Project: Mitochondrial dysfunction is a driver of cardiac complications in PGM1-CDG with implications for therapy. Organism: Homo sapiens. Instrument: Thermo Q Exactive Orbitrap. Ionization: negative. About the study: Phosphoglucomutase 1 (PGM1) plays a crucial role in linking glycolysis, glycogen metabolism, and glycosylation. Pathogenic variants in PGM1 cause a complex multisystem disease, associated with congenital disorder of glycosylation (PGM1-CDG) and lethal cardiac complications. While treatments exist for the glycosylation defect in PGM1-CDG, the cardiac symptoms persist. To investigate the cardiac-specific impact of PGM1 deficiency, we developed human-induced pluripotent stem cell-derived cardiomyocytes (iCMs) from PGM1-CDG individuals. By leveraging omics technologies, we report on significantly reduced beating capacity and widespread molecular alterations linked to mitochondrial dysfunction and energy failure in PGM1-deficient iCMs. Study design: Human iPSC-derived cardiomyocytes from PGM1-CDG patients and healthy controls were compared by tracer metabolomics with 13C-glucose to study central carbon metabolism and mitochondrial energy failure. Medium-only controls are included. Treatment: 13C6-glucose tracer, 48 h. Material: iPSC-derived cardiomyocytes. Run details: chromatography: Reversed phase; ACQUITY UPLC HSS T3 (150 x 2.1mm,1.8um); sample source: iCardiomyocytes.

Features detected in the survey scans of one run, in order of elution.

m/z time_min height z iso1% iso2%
346.057 19.28 1.4e6 - - -
305.062 19.28 8.1e5 - - -
345.054 19.28 7.1e5 - - -
310.078 19.28 5.6e5 - - -
304.058 19.29 1.8e6 - - -
302.051 19.30 2.4e6 1 20 -
307.068 19.30 1.2e6 - - -
309.075 19.30 8.3e5 - - -
320.062 19.31 1.6e7 1 19 -
322.069 19.31 1.2e7 - - -
324.075 19.31 1.0e7 - - -
325.079 19.31 8.0e6 - - -
326.082 19.31 7.1e6 - - -
323.072 19.31 5.7e6 - - -
329.092 19.31 2.4e6 - - -
308.072 19.31 1.2e6 - - -
347.060 19.31 1.1e6 - - -
330.096 19.31 1.1e6 1 24 -
348.064 19.31 1.0e6 - - -
349.067 19.31 7.9e5 - - -
343.047 19.31 4.9e5 - - -
110.025 19.31 4.9e5 - - -
327.085 19.32 5.6e6 - - -
147.030 19.32 1.5e6 - - -
350.071 19.32 5.2e5 - - -
368.153 19.37 2.1e6 - - -
345.275 19.38 5.3e5 - - -
100.934 19.41 9.6e6 - - -
223.020 19.41 5.8e6 1 6 -
127.001 19.41 4.0e6 - - -
305.023 19.42 1.6e6 - - -
365.031 19.42 9.6e5 - - -
197.043 19.42 5.4e5 - - -
263.012 19.42 5.2e5 - - -
201.026 19.43 1.4e7 1 6 14
142.020 19.43 2.3e6 - - -
202.027 19.43 1.7e6 1 18 -
169.048 19.43 1.2e6 - - -
147.020 19.43 8.2e5 - - -
236.992 19.43 6.4e5 - - -
